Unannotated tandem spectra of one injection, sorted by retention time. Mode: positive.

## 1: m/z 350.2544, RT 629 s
peaks <- data.frame(mzs = c(133.104, 115.093, 105.073, 143.088, 171.120, 87.062, 135.083, 109.031, 91.021, 107.052, 117.073, 156.120),
  intensities = c(999, 913, 516, 424, 401, 247, 212, 192, 120, 98, 79, 71))

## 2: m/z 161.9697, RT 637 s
peaks <- data.frame(mzs = c(127.018, 78.930, 73.028, 70.942, 147.087, 96.940, 101.075, 159.972, 116.972, 118.109),
  intensities = c(999, 176, 165, 83, 82, 75, 75, 66, 65, 62))

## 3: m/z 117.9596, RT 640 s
peaks <- data.frame(mzs = c(58.065, 59.073, 76.933, 94.943, 59.930),
  intensities = c(999, 672, 97, 51, 47))

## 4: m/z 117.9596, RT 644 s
peaks <- data.frame(mzs = c(58.065, 59.073, 76.933, 94.943),
  intensities = c(999, 718, 93, 43))

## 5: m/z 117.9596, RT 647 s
peaks <- data.frame(mzs = c(58.065, 59.073, 76.933, 94.943),
  intensities = c(999, 693, 104, 54))

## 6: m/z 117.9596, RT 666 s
peaks <- data.frame(mzs = c(58.065, 59.073, 76.933, 94.943, 59.930),
  intensities = c(999, 666, 106, 48, 41))

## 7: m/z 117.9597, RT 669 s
peaks <- data.frame(mzs = c(58.065, 59.073, 76.933, 94.943),
  intensities = c(999, 712, 103, 52))

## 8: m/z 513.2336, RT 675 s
peaks <- data.frame(mzs = c(209.117, 237.112, 89.059, 203.055, 153.054, 219.102, 191.107, 181.049, 83.048, 214.888, 358.193),
  intensities = c(999, 371, 117, 95, 85, 81, 55, 53, 51, 45, 42))

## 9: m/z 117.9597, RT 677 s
peaks <- data.frame(mzs = c(58.065, 59.073, 76.933, 94.943, 59.930),
  intensities = c(999, 688, 100, 54, 41))

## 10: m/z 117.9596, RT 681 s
peaks <- data.frame(mzs = c(58.065, 59.073, 76.933, 94.943, 59.930),
  intensities = c(999, 714, 101, 56, 44))

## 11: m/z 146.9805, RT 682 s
peaks <- data.frame(mzs = c(64.927, 105.953, 123.964, 79.054),
  intensities = c(999, 160, 117, 40))

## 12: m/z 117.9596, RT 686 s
peaks <- data.frame(mzs = c(58.066, 59.073, 76.934, 94.944, 59.931),
  intensities = c(999, 662, 107, 55, 45))

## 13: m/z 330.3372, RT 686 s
peaks <- data.frame(mzs = c(330.338, 88.076, 106.087, 70.065, 312.328, 102.092, 71.086, 96.995, 319.995, 119.050),
  intensities = c(999, 681, 527, 295, 224, 161, 68, 65, 57, 49))

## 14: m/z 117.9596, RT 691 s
peaks <- data.frame(mzs = c(58.065, 59.073, 76.933, 94.944, 59.930),
  intensities = c(999, 705, 101, 56, 44))

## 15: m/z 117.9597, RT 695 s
peaks <- data.frame(mzs = c(58.065, 59.073, 76.933, 94.943),
  intensities = c(999, 704, 107, 51))

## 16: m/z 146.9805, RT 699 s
peaks <- data.frame(mzs = c(64.927, 105.954, 123.965),
  intensities = c(999, 156, 111))

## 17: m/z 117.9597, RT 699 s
peaks <- data.frame(mzs = c(58.065, 59.073, 76.933, 94.943),
  intensities = c(999, 696, 110, 62))

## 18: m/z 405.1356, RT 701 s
peaks <- data.frame(mzs = c(115.964, 145.016, 133.975, 213.933, 143.001, 330.820, 128.001, 140.001, 113.964, 155.996, 156.992, 231.942, 131.001, 195.030),
  intensities = c(999, 189, 174, 119, 106, 105, 94, 71, 68, 60, 49, 45, 45, 40))

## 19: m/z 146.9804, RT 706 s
peaks <- data.frame(mzs = c(64.927, 105.953, 123.964),
  intensities = c(999, 172, 106))

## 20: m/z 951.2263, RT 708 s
peaks <- data.frame(mzs = c(951.221, 683.028, 935.202, 286.332, 99.005),
  intensities = c(999, 322, 98, 70, 39))

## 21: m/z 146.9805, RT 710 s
peaks <- data.frame(mzs = c(64.927, 105.953, 123.964),
  intensities = c(999, 167, 107))

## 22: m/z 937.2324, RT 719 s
peaks <- data.frame(mzs = c(937.236, 669.042, 921.192, 687.057, 922.201, 840.047, 133.059, 151.916, 123.031),
  intensities = c(999, 214, 102, 94, 51, 38, 32, 31, 27))

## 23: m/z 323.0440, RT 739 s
peaks <- data.frame(mzs = c(167.995, 254.022, 59.060, 186.860, 255.142, 95.085),
  intensities = c(999, 196, 139, 58, 46, 46))

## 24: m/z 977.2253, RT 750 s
peaks <- data.frame(mzs = c(977.222, 709.031, 961.190, 962.199, 727.041, 947.172, 750.050, 708.036, 765.455, 841.484),
  intensities = c(999, 172, 107, 65, 53, 37, 14, 10, 7, 7))

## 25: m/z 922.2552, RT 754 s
peaks <- data.frame(mzs = c(922.251, 654.059, 653.055, 672.070, 906.218, 700.487, 173.218, 907.235, 366.168, 227.129, 212.993, 154.897, 172.190, 134.054, 111.062),
  intensities = c(999, 365, 317, 64, 48, 42, 41, 40, 35, 35, 32, 32, 29, 26, 22))

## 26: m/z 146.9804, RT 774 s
peaks <- data.frame(mzs = c(64.927, 105.953, 123.964),
  intensities = c(999, 169, 111))

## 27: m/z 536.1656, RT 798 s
peaks <- data.frame(mzs = c(299.062, 149.044, 281.051, 344.976, 73.046, 167.055, 91.057, 221.084, 359.027, 415.037, 239.095, 225.043, 223.063, 326.967, 341.017, 283.031),
  intensities = c(999, 605, 593, 300, 269, 229, 148, 115, 98, 96, 78, 77, 75, 57, 55, 46))

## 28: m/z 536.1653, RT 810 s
peaks <- data.frame(mzs = c(301.059, 149.044, 299.061, 283.049, 73.046, 281.051, 346.974, 300.062, 167.055, 91.057, 151.041, 282.052, 344.976, 150.045, 417.036, 361.026, 221.084, 169.052, 345.976, 343.015, 239.094, 225.042),
  intensities = c(999, 867, 827, 566, 465, 454, 404, 402, 360, 257, 229, 204, 180, 160, 141, 138, 119, 101, 98, 84, 79, 79))

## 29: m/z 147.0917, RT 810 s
peaks <- data.frame(mzs = c(64.927, 105.953, 123.964, 147.091),
  intensities = c(999, 176, 107, 83))

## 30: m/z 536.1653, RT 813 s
peaks <- data.frame(mzs = c(299.062, 149.045, 281.051, 344.976, 73.047, 167.055, 91.057, 221.085, 359.028, 415.036, 239.095, 225.043, 223.064, 326.966, 341.018, 283.031),
  intensities = c(999, 582, 571, 265, 252, 237, 145, 109, 99, 89, 79, 77, 70, 53, 50, 48))

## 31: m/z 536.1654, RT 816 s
peaks <- data.frame(mzs = c(299.061, 281.051, 149.045, 344.975, 73.047, 167.055, 91.057, 221.084, 359.027, 415.035, 225.043, 223.063, 239.095, 341.017, 283.030, 326.966),
  intensities = c(999, 641, 604, 303, 261, 235, 155, 112, 96, 91, 77, 76, 74, 50, 48, 47))

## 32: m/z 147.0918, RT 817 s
peaks <- data.frame(mzs = c(64.927, 105.953, 123.964, 147.091),
  intensities = c(999, 177, 105, 79))

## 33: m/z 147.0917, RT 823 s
peaks <- data.frame(mzs = c(64.927, 105.953, 123.964, 147.091),
  intensities = c(999, 168, 112, 76))

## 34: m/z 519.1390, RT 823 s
peaks <- data.frame(mzs = c(299.062, 149.045, 281.051, 73.046, 344.976, 167.055, 91.057, 221.084, 225.043, 283.031, 239.095, 359.028, 223.063, 326.965, 341.016),
  intensities = c(999, 735, 605, 410, 313, 292, 257, 127, 117, 113, 80, 80, 54, 52, 43))

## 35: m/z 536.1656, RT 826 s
peaks <- data.frame(mzs = c(299.062, 281.051, 149.045, 344.976, 73.047, 167.055, 91.057, 221.085, 359.028, 415.037, 239.095, 223.064, 225.043, 341.018, 326.966, 283.031),
  intensities = c(999, 622, 608, 305, 270, 219, 125, 112, 104, 84, 79, 78, 76, 54, 52, 51))

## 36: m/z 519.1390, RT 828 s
peaks <- data.frame(mzs = c(299.064, 149.046, 281.053, 73.047, 167.056, 344.978, 91.058, 221.086, 225.044, 283.033, 239.097, 359.031, 326.969),
  intensities = c(999, 676, 621, 416, 300, 299, 239, 113, 110, 88, 87, 76, 53))

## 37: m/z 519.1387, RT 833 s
peaks <- data.frame(mzs = c(299.062, 149.045, 281.051, 73.047, 344.976, 167.055, 91.057, 225.043, 283.030, 221.084, 359.028, 239.095, 326.966, 223.064, 341.018),
  intensities = c(999, 729, 579, 408, 349, 292, 269, 121, 118, 116, 82, 76, 52, 51, 41))

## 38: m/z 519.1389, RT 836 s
peaks <- data.frame(mzs = c(299.062, 149.045, 281.051, 73.047, 344.976, 167.055, 91.057, 221.084, 225.043, 283.031, 359.028, 239.095, 223.064, 326.966, 341.018),
  intensities = c(999, 738, 606, 423, 361, 285, 248, 123, 111, 106, 81, 77, 53, 52, 42))

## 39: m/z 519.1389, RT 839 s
peaks <- data.frame(mzs = c(299.062, 149.045, 281.051, 73.047, 344.976, 167.055, 91.057, 221.084, 225.043, 283.031, 359.028, 239.095, 326.967, 223.064, 341.017),
  intensities = c(999, 732, 623, 433, 330, 287, 273, 110, 107, 106, 89, 85, 52, 48, 42))

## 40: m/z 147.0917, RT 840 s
peaks <- data.frame(mzs = c(64.927, 105.953, 123.964, 147.091),
  intensities = c(999, 170, 104, 75))

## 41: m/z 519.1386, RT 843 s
peaks <- data.frame(mzs = c(299.062, 149.045, 281.052, 73.047, 344.976, 167.056, 91.057, 221.085, 283.031, 225.043, 239.095, 359.028, 326.966, 223.064, 341.018),
  intensities = c(999, 719, 643, 439, 334, 286, 268, 128, 118, 113, 87, 75, 54, 49, 44))

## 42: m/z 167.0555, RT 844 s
peaks <- data.frame(mzs = c(84.959, 102.970, 56.965, 102.948),
  intensities = c(999, 176, 157, 53))

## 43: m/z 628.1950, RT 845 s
peaks <- data.frame(mzs = c(356.070, 285.010, 286.010, 91.057, 355.070, 223.064, 299.062, 225.043, 300.063, 360.029, 224.064, 281.051, 359.028, 268.978, 282.052, 226.044, 149.044, 269.978, 342.018, 227.022, 341.018, 167.055),
  intensities = c(999, 999, 806, 774, 663, 634, 523, 485, 431, 419, 366, 298, 278, 277, 248, 248, 239, 178, 159, 149, 138, 101))

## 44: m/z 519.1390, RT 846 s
peaks <- data.frame(mzs = c(299.062, 149.045, 281.051, 73.047, 344.976, 167.055, 91.057, 225.043, 283.031, 221.085, 239.095, 359.028, 326.966, 341.017),
  intensities = c(999, 748, 650, 429, 350, 281, 253, 126, 117, 114, 84, 75, 58, 42))

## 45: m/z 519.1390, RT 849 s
peaks <- data.frame(mzs = c(299.062, 149.045, 281.052, 73.047, 344.976, 167.056, 91.057, 221.085, 225.043, 283.031, 239.095, 359.028, 326.967, 223.064, 341.018),
  intensities = c(999, 744, 631, 447, 345, 277, 253, 120, 113, 110, 82, 75, 57, 49, 48))

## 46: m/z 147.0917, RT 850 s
peaks <- data.frame(mzs = c(64.927, 105.953, 123.964, 147.091),
  intensities = c(999, 185, 113, 76))

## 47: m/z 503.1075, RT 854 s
peaks <- data.frame(mzs = c(299.062, 149.044, 281.051, 73.046, 344.976, 167.055, 91.057, 221.084, 89.059, 239.095, 283.031, 359.028, 326.964, 341.020),
  intensities = c(999, 891, 579, 399, 353, 342, 289, 150, 137, 128, 100, 83, 75, 49))

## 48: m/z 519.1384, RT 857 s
peaks <- data.frame(mzs = c(149.044, 301.060, 299.062, 73.046, 283.049, 91.057, 281.051, 346.973, 167.055, 300.062, 151.041, 282.052, 150.045, 344.976, 345.976, 221.084, 225.043, 361.026, 285.027, 169.052, 239.095, 75.043),
  intensities = c(999, 979, 774, 749, 622, 482, 455, 431, 412, 354, 275, 249, 175, 159, 123, 115, 108, 98, 97, 96, 92, 85))

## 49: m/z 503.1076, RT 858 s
peaks <- data.frame(mzs = c(299.062, 149.044, 281.051, 73.046, 344.976, 167.055, 91.057, 221.085, 283.031, 359.027, 239.095, 326.966),
  intensities = c(999, 916, 645, 450, 406, 365, 317, 150, 112, 103, 96, 61))

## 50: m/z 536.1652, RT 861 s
peaks <- data.frame(mzs = c(300.062, 299.061, 149.044, 282.052, 281.051, 73.046, 345.976, 167.055, 150.045, 344.975, 416.037, 91.057, 360.028, 221.084, 168.055, 225.043, 223.063, 222.085, 239.095, 342.017, 327.966, 359.027),
  intensities = c(999, 843, 827, 628, 532, 484, 324, 267, 261, 210, 144, 142, 121, 116, 106, 89, 86, 84, 80, 65, 61, 59))

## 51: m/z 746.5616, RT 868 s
peaks <- data.frame(mzs = c(89.061, 133.088, 87.045, 177.115),
  intensities = c(999, 462, 129, 55))

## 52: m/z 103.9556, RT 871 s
peaks <- data.frame(mzs = c(62.929, 60.081, 60.958, 58.065),
  intensities = c(999, 214, 199, 125))

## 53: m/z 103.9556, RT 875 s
peaks <- data.frame(mzs = c(62.929, 58.065, 60.957, 60.080),
  intensities = c(999, 221, 210, 167))

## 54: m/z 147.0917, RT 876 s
peaks <- data.frame(mzs = c(64.927, 105.954, 123.965, 147.092),
  intensities = c(999, 178, 108, 65))

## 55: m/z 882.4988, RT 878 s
peaks <- data.frame(mzs = c(237.112, 209.117, 163.111, 293.175, 181.049, 351.180, 149.059, 265.180, 219.102, 191.106),
  intensities = c(999, 492, 132, 81, 75, 57, 53, 44, 41, 41))

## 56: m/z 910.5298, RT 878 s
peaks <- data.frame(mzs = c(237.112, 209.117, 163.112, 181.049, 293.176, 191.106, 219.102, 210.083, 829.534),
  intensities = c(999, 477, 149, 111, 87, 53, 46, 44, 42))

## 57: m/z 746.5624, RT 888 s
peaks <- data.frame(mzs = c(89.061, 133.088, 87.045),
  intensities = c(999, 437, 140))

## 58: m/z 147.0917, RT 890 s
peaks <- data.frame(mzs = c(64.927, 105.954, 123.965, 147.092),
  intensities = c(999, 180, 106, 69))

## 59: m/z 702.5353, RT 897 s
peaks <- data.frame(mzs = c(89.061, 133.088, 90.064, 87.045, 285.014, 134.091, 177.115, 356.076, 286.015, 355.073, 359.034, 299.067, 300.066, 223.065, 91.058),
  intensities = c(999, 443, 135, 111, 94, 65, 65, 64, 64, 60, 59, 58, 49, 43, 41))

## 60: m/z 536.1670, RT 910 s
peaks <- data.frame(mzs = c(299.062, 149.045, 281.051, 344.976, 167.055, 73.047, 91.057, 221.084, 359.028, 415.037, 225.043, 239.095, 223.064, 283.031, 341.018, 326.967),
  intensities = c(999, 566, 535, 285, 240, 230, 147, 96, 89, 81, 68, 63, 61, 56, 47, 43))

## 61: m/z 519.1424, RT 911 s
peaks <- data.frame(mzs = c(299.062, 149.045, 281.052, 73.046, 344.976, 167.055, 91.057, 225.043, 221.084, 283.031, 239.095, 359.027, 326.966, 254.248),
  intensities = c(999, 653, 540, 394, 326, 274, 213, 105, 104, 97, 88, 69, 56, 50))

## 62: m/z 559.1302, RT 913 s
peaks <- data.frame(mzs = c(559.130, 73.046, 287.007, 358.068, 91.057, 288.008, 225.061, 359.065, 360.066, 289.005, 302.059, 301.059, 75.043, 226.062, 224.064, 227.040, 223.063, 284.050, 74.046, 286.010, 357.067, 93.054),
  intensities = c(999, 258, 152, 147, 146, 130, 129, 111, 110, 102, 98, 92, 89, 87, 74, 68, 65, 61, 59, 59, 59, 54))

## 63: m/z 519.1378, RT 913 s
peaks <- data.frame(mzs = c(299.062, 149.045, 281.051, 73.047, 344.976, 167.055, 91.057, 221.085, 225.043, 283.031, 359.028, 239.095, 326.966, 223.064, 341.018),
  intensities = c(999, 727, 626, 434, 338, 268, 240, 117, 114, 112, 78, 76, 57, 51, 40))

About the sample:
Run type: blank
Method: Orbitrap ID-X, LC-MS/MS
Dataset: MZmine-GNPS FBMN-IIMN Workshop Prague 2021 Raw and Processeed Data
